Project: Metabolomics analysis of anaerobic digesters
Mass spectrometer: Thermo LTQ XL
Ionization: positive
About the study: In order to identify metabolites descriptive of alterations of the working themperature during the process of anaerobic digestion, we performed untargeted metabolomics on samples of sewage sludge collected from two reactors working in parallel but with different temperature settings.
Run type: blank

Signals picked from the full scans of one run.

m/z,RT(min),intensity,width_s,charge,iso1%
378.908,16.15,1.0e4,12,-,-
184.945,16.15,9.2e3,19,-,-
98.000,16.15,7.2e3,7,-,-
158.996,16.16,2.8e5,4,-,-
321.957,16.16,3.5e4,74,-,-
146.093,16.16,2.5e4,28,-,-
141.965,16.16,1.3e4,12,-,-
297.957,16.16,1.1e4,14,-,-
321.131,16.16,9.1e3,12,-,-
267.171,16.16,9.1e3,31,-,-
195.122,16.16,7.4e3,11,-,-
165.965,16.18,1.1e5,28,-,-
98.975,16.18,2.3e4,11,-,-
199.180,16.18,1.2e4,27,-,-
81.520,16.18,9.3e3,13,-,-
158.001,16.18,8.7e3,13,-,-
146.980,16.19,2.2e4,31,-,-
77.071,16.19,1.7e4,6,-,-
114.892,16.19,1.1e4,14,-,-
183.061,16.19,9.9e3,25,-,-
200.012,16.19,9.8e3,12,-,-
157.997,16.19,8.6e3,13,-,-
411.321,16.19,8.3e3,13,-,-
185.021,16.19,8.2e3,24,-,-
479.276,16.21,2.6e4,145,-,-
220.918,16.21,1.2e4,49,-,-
192.052,16.21,9.1e3,17,-,-
98.965,16.21,6.8e3,17,-,-
112.895,16.22,2.0e4,52,-,-
167.110,16.22,1.2e4,12,-,-
117.113,16.22,9.9e3,36,-,-
193.143,16.22,9.9e3,7,-,-
130.159,16.24,2.5e5,45,-,-
138.938,16.25,1.7e4,31,-,-
277.477,16.25,1.5e4,40,-,-
326.066,16.25,1.2e4,12,-,-
118.086,16.27,1.4e4,11,-,-
325.953,16.27,1.4e4,61,-,-
286.106,16.27,1.0e4,7,-,-
502.373,16.27,9.0e3,6,-,-
256.949,16.28,1.0e4,11,-,-
59.073,16.30,1.2e4,209,-,-
158.986,16.31,2.2e4,17,-,-
370.295,16.31,1.6e4,30,-,-
104.107,16.31,1.4e4,9,-,-
288.117,16.31,1.0e4,26,-,-
99.091,16.31,1.0e4,10,-,-
277.104,16.31,1.0e4,6,-,-
227.985,16.31,8.5e3,7,-,-
163.968,16.33,2.8e5,20,-,-
181.978,16.33,5.5e4,62,-,-
155.154,16.33,1.2e4,52,-,-
463.302,16.33,1.2e4,15,-,-
200.958,16.33,9.0e3,15,-,-
165.109,16.34,2.5e5,21,-,-
146.099,16.34,8.6e3,6,-,-
287.116,16.36,8.5e4,71,-,-
223.989,16.36,1.9e4,18,-,-
237.944,16.36,1.1e4,24,-,-
95.060,16.36,7.0e3,10,-,-
164.119,16.37,1.2e4,11,-,-
356.472,16.37,1.2e4,20,-,-
194.492,16.37,9.1e3,11,-,-
117.113,16.37,7.2e3,9,-,-
77.071,16.39,1.9e4,14,-,-
256.952,16.39,1.4e4,25,-,-
193.143,16.39,1.3e4,8,-,-
200.031,16.39,1.3e4,9,-,-
139.989,16.39,1.0e4,31,-,-
297.957,16.39,9.4e3,7,-,-
358.368,16.39,9.0e3,7,-,-
77.004,16.39,6.9e3,7,-,-
180.994,16.42,6.1e4,78,-,-
225.002,16.42,3.3e4,32,-,-
143.964,16.42,1.4e4,17,-,-
157.974,16.42,7.8e3,7,-,-
204.994,16.43,2.3e5,151,-,-
206.991,16.43,1.2e5,145,1,15
223.005,16.43,6.8e4,103,-,-
323.954,16.43,2.8e4,17,-,-
112.895,16.43,2.3e4,11,-,-
414.321,16.43,1.9e4,63,-,-
326.067,16.43,1.5e4,15,-,-
256.946,16.43,1.3e4,12,-,-
298.994,16.43,9.9e3,34,-,-
196.917,16.43,7.7e3,6,-,-
74.096,16.44,2.0e5,43,-,-
200.019,16.44,2.4e4,27,-,-
325.073,16.44,1.7e4,14,-,-
198.960,16.44,8.0e3,12,-,-
306.263,16.44,7.9e3,8,-,-
98.975,16.46,2.2e4,14,-,-
200.028,16.46,1.8e4,26,-,-
286.106,16.46,9.5e3,10,-,-
168.122,16.49,1.4e4,41,-,-
378.908,16.49,1.2e4,34,-,-
243.287,16.50,1.2e4,30,-,-
104.107,16.52,1.3e4,29,-,-
200.042,16.52,1.3e4,13,-,-
200.032,16.52,1.0e4,12,-,-
268.103,16.52,9.6e3,15,-,-
278.955,16.52,7.0e3,12,-,-
164.105,16.53,6.0e4,4,-,-
60.057,16.53,1.1e4,40,-,-
155.154,16.53,1.1e4,12,-,-
79.990,16.53,1.1e4,6,-,-
502.373,16.53,8.4e3,25,-,-
318.896,16.53,7.6e3,6,-,-
165.953,16.53,7.4e3,7,-,-
158.996,16.55,2.8e5,20,-,-
180.950,16.55,2.3e4,80,-,-
354.907,16.55,7.5e3,9,-,-
153.090,16.55,7.0e3,6,-,-
163.968,16.56,3.0e5,13,-,-
280.930,16.56,1.2e4,63,-,-
191.022,16.56,9.4e3,19,-,-
143.994,16.56,9.3e3,18,-,-
261.047,16.56,6.8e3,9,-,-
302.305,16.58,1.0e4,44,-,-
98.000,16.58,8.1e3,10,-,-
182.947,16.59,2.2e4,15,-,-
463.303,16.59,6.5e3,8,-,-
166.968,16.59,6.0e3,5,-,-
164.113,16.61,5.3e4,6,-,-
370.295,16.61,1.6e4,36,-,-
164.140,16.61,1.6e4,28,-,-
326.068,16.61,1.2e4,8,-,-
286.122,16.61,8.4e3,9,-,-
149.117,16.61,7.3e3,5,-,-
200.105,16.61,6.0e3,4,-,-
112.896,16.62,1.4e4,10,-,-
220.919,16.62,1.4e4,53,-,-
100.112,16.62,8.7e3,9,-,-
143.964,16.62,8.6e3,9,-,-
182.991,16.64,3.1e4,50,-,-
178.125,16.64,2.3e4,84,-,-
391.283,16.64,1.8e4,14,-,-
157.999,16.64,1.0e4,14,-,-
277.104,16.64,7.9e3,10,-,-
165.050,16.64,7.3e3,9,-,-
141.113,16.64,6.8e3,7,-,-
64.015,16.65,1.6e5,71,-,-
183.061,16.65,1.0e4,17,-,-
330.336,16.65,1.0e4,9,-,-
286.120,16.67,2.2e4,16,-,-
193.143,16.68,1.6e4,22,-,-
166.115,16.68,1.5e4,11,-,-
98.975,16.70,2.4e4,7,-,-
391.224,16.70,5.9e3,7,-,-
158.996,16.71,2.6e5,8,-,-
325.073,16.71,1.9e4,14,-,-
83.060,16.71,9.4e3,30,-,-
146.095,16.71,7.6e3,5,-,-
77.071,16.73,2.1e4,28,-,-
184.990,16.73,2.0e4,21,-,-
326.067,16.73,1.6e4,17,-,-
256.945,16.73,6.9e3,10,-,-
207.159,16.74,1.3e4,64,-,-
59.053,16.74,6.4e3,13,-,-
201.002,16.76,1.2e4,53,-,-
158.996,16.77,2.1e5,4,-,-
167.963,16.77,9.1e4,154,-,-
81.987,16.77,3.3e4,11,-,-
118.086,16.77,2.4e4,11,-,-
166.966,16.77,2.1e4,62,-,-
198.961,16.77,9.7e3,21,-,-
200.958,16.77,8.2e3,28,-,-
318.895,16.77,7.8e3,8,-,-
200.105,16.77,7.6e3,6,-,-
306.263,16.77,6.6e3,15,-,-
200.011,16.77,5.6e3,7,-,-
98.965,16.77,5.5e3,7,-,-
81.520,16.79,1.2e4,10,-,-
172.152,16.79,6.2e3,10,-,-
226.003,16.79,6.1e3,10,-,-
183.047,16.82,1.6e4,15,-,-
219.017,16.83,3.1e5,57,-,-
165.109,16.83,2.4e5,13,-,-
183.975,16.83,3.2e4,77,-,-
98.975,16.83,2.1e4,13,-,-
286.107,16.83,9.8e3,17,-,-
354.907,16.83,9.5e3,13,-,-
302.305,16.83,8.0e3,32,-,-
208.990,16.85,7.3e4,119,-,-
144.982,16.85,7.1e4,246,-,-
164.103,16.85,3.0e4,6,-,-
198.185,16.85,2.9e4,88,-,-
222.005,16.85,1.0e4,29,-,-
158.001,16.85,9.4e3,17,-,-
267.171,16.85,8.6e3,13,-,-
155.154,16.85,7.6e3,7,-,-
157.997,16.85,5.8e3,13,-,-
139.990,16.86,9.0e3,13,-,-
114.892,16.86,6.6e3,17,-,-
177.007,16.86,6.3e3,13,-,-
158.986,16.88,2.1e4,9,-,-
241.528,16.88,1.5e4,19,-,-
120.966,16.88,1.3e4,18,-,-
463.302,16.88,1.2e4,10,-,-
318.895,16.88,8.1e3,6,-,-
277.104,16.89,1.1e4,10,-,-
356.472,16.89,8.9e3,6,-,-
165.050,16.89,8.0e3,10,-,-
102.033,16.89,7.0e3,7,-,-
358.012,16.91,1.1e4,6,-,-
139.991,16.91,1.1e4,9,-,-
191.022,16.91,7.5e3,9,-,-
225.002,16.92,3.4e4,83,-,-
158.984,16.92,2.2e4,8,-,-
227.985,16.92,6.9e3,20,-,-
225.986,16.94,1.2e4,70,-,-
117.113,16.94,1.1e4,16,-,-
288.117,16.94,1.0e4,6,-,-
168.122,16.94,9.2e3,14,-,-
163.956,16.94,8.5e3,31,-,-
165.965,16.95,1.8e5,105,-,-
325.072,16.95,1.7e4,12,-,-
164.100,16.95,1.3e4,6,-,-
419.276,16.95,1.1e4,29,-,-
158.153,16.95,9.2e3,5,-,-
212.086,16.95,9.0e3,12,-,-
227.001,16.97,2.6e4,39,-,-
151.096,16.97,1.8e4,17,-,-
237.944,16.97,1.1e4,29,-,-
164.096,16.97,9.0e3,8,-,-
289.112,16.97,8.5e3,13,-,-
277.477,16.97,8.3e3,9,-,-
200.105,16.97,7.4e3,6,-,-
164.130,16.97,6.7e3,5,-,-
165.109,16.98,2.7e5,14,-,-
74.096,16.98,1.7e5,11,-,-
338.967,16.98,1.2e4,21,-,-
200.030,16.98,1.1e4,16,-,-
306.263,16.98,1.1e4,6,-,-
213.934,16.98,8.3e3,17,-,-
159.999,17.00,9.7e3,12,-,-
197.955,17.00,8.3e3,13,-,-
114.091,17.01,1.5e4,7,-,-
391.284,17.01,1.3e4,21,-,-
480.279,17.01,8.7e3,9,-,-
77.071,17.03,1.9e4,11,-,-
165.050,17.03,6.6e3,18,-,-
202.019,17.04,8.4e3,5,-,-
198.960,17.06,1.2e4,7,-,-
317.989,17.06,9.6e3,28,-,-
218.033,17.07,2.2e5,50,-,-
98.975,17.08,1.9e4,4,-,-
184.946,17.08,1.4e4,21,-,-
199.180,17.08,1.3e4,78,-,-
307.488,17.08,1.1e4,24,-,-
256.954,17.08,9.0e3,5,-,-
77.004,17.08,7.3e3,5,-,-
163.968,17.10,3.2e5,15,-,-
64.015,17.10,1.5e5,193,-,-
81.987,17.10,3.5e4,29,-,-
146.980,17.10,2.6e4,106,-,-
325.072,17.10,1.8e4,17,-,-
306.264,17.10,9.6e3,10,-,-
194.496,17.10,7.6e3,40,-,-
165.954,17.10,6.6e3,11,-,-
164.107,17.11,7.5e4,17,-,-
256.939,17.11,2.5e4,8,-,-
268.097,17.11,2.1e4,10,-,-
177.007,17.11,8.8e3,8,-,-
267.171,17.11,7.4e3,11,-,-
176.139,17.13,1.8e4,12,-,-
143.963,17.13,9.4e3,19,-,-
286.118,17.14,2.9e4,6,-,-
114.091,17.14,2.3e4,4,-,-
98.975,17.14,1.6e4,10,-,-
105.042,17.14,8.4e3,6,-,-
83.060,17.16,7.3e3,6,-,-
279.159,17.17,2.3e4,107,-,-
286.106,17.17,1.2e4,21,-,-
200.018,17.19,2.1e4,28,-,-
297.965,17.19,9.2e3,10,-,-
277.477,17.19,9.2e3,10,-,-
74.096,17.20,1.6e5,16,-,-
158.985,17.20,1.9e4,15,-,-
82.970,17.20,1.3e4,44,-,-
288.117,17.20,1.2e4,15,-,-
139.988,17.20,1.0e4,23,-,-
317.989,17.20,9.6e3,7,-,-
163.132,17.20,9.5e3,29,-,-
141.965,17.20,9.0e3,10,-,-
199.941,17.20,8.1e3,24,-,-
241.528,17.22,1.2e4,19,-,-
168.122,17.22,1.0e4,9,-,-
251.185,17.22,8.7e3,8,-,-
200.032,17.22,6.4e3,7,-,-
326.067,17.23,1.4e4,31,-,-
99.091,17.23,9.7e3,7,-,-
157.974,17.23,9.6e3,8,-,-
164.090,17.23,8.3e3,6,-,-
117.113,17.25,1.1e4,22,-,-
164.090,17.25,8.8e3,12,-,-
318.895,17.25,8.5e3,8,-,-
165.109,17.26,2.6e5,11,-,-
118.086,17.26,2.1e4,8,-,-
98.975,17.26,1.8e4,12,-,-
164.140,17.26,1.3e4,15,-,-
123.093,17.26,1.0e4,10,-,-
59.059,17.29,2.7e4,8,-,-
200.027,17.29,2.0e4,37,-,-
124.086,17.29,2.0e4,9,-,-
207.488,17.29,7.2e3,5,-,-
166.968,17.29,6.1e3,5,-,-
150.094,17.31,1.4e4,104,-,-
286.108,17.31,1.4e4,8,-,-
502.372,17.31,1.3e4,12,-,-
463.302,17.31,7.7e3,22,-,-
164.107,17.32,8.6e4,12,-,-
200.019,17.32,2.6e4,13,-,-
146.093,17.32,2.5e4,11,-,-
274.274,17.32,8.2e3,6,-,-
105.042,17.32,7.0e3,12,-,-
158.996,17.34,1.9e5,5,-,-
164.079,17.34,1.4e4,35,-,-
268.103,17.34,1.2e4,49,-,-
114.893,17.34,6.7e3,7,-,-
458.347,17.35,1.5e4,40,-,-
354.907,17.35,6.4e3,4,-,-
212.086,17.35,5.9e3,7,-,-
143.964,17.37,1.4e4,12,-,-
220.918,17.37,1.3e4,21,-,-
60.045,17.37,1.1e4,6,-,-
200.996,17.37,1.0e4,9,-,-
298.994,17.37,8.3e3,18,-,-
370.331,17.37,6.9e3,6,-,-
196.952,17.38,1.5e5,75,1,4
59.061,17.38,2.4e4,4,-,-
256.951,17.38,1.3e4,15,-,-
222.004,17.38,1.2e4,32,-,-
141.965,17.38,9.8e3,37,-,-
98.965,17.38,6.3e3,11,-,-
185.974,17.40,2.2e4,12,-,-
297.965,17.40,1.0e4,12,-,-
139.990,17.40,9.4e3,31,-,-
59.067,17.40,8.2e3,16,-,-
411.321,17.40,7.6e3,13,-,-
286.119,17.41,3.2e4,6,-,-
326.067,17.41,1.9e4,30,-,-
370.295,17.41,1.4e4,31,-,-
317.989,17.41,9.6e3,5,-,-
177.007,17.41,8.0e3,10,-,-
165.109,17.43,2.8e5,14,-,-
81.987,17.43,4.3e4,35,-,-
268.097,17.44,2.4e4,5,-,-
167.110,17.44,1.4e4,19,-,-
120.966,17.44,1.2e4,10,-,-
213.934,17.44,9.5e3,30,-,-
157.999,17.44,6.9e3,13,-,-
112.896,17.46,1.6e4,6,-,-
61.047,17.46,9.5e3,12,-,-
98.975,17.50,1.8e4,15,-,-
60.057,17.50,9.7e3,22,-,-
237.944,17.50,9.5e3,16,-,-
90.526,17.50,8.5e3,6,-,-
74.096,17.52,1.9e5,141,-,-
325.072,17.52,2.3e4,29,-,-
158.986,17.52,1.8e4,4,-,-
220.021,17.52,1.3e4,55,-,-
184.945,17.52,1.2e4,26,-,-
183.061,17.52,1.2e4,13,-,-
377.006,17.52,1.0e4,8,-,-
306.263,17.52,7.4e3,7,-,-
130.058,17.52,6.9e3,9,-,-
59.061,17.55,1.3e4,15,-,-
158.996,17.56,2.0e5,17,1,4
164.102,17.56,3.0e4,8,-,-
146.094,17.56,1.5e4,20,-,-
164.971,17.56,1.1e4,24,-,-
288.118,17.56,9.3e3,11,-,-
204.141,17.58,1.3e4,67,-,-
60.045,17.58,1.2e4,8,-,-
267.171,17.58,1.0e4,5,-,-
200.996,17.58,9.7e3,12,-,-
297.965,17.58,8.1e3,9,-,-
277.105,17.59,9.5e3,16,-,-
109.076,17.59,9.5e3,37,-,-
61.047,17.61,9.2e3,34,-,-
286.123,17.61,8.6e3,8,-,-
378.908,17.61,6.0e3,10,-,-
192.141,17.62,6.0e4,125,1,18
307.488,17.62,8.3e3,10,-,-
391.224,17.62,7.6e3,9,-,-
164.113,17.64,6.1e4,6,-,-
98.975,17.64,1.6e4,11,-,-
286.106,17.64,1.5e4,22,-,-
146.099,17.64,1.5e4,64,-,-
205.999,17.64,8.4e3,9,-,-
177.006,17.64,6.0e3,9,-,-
112.896,17.65,1.8e4,9,-,-
117.113,17.65,7.3e3,7,-,-
286.108,17.67,1.4e4,7,-,-
288.117,17.67,1.3e4,64,-,-
302.305,17.68,8.7e3,27,-,-
297.957,17.68,7.3e3,6,-,-
480.279,17.68,6.8e3,18,-,-
158.996,17.70,2.3e5,6,-,-
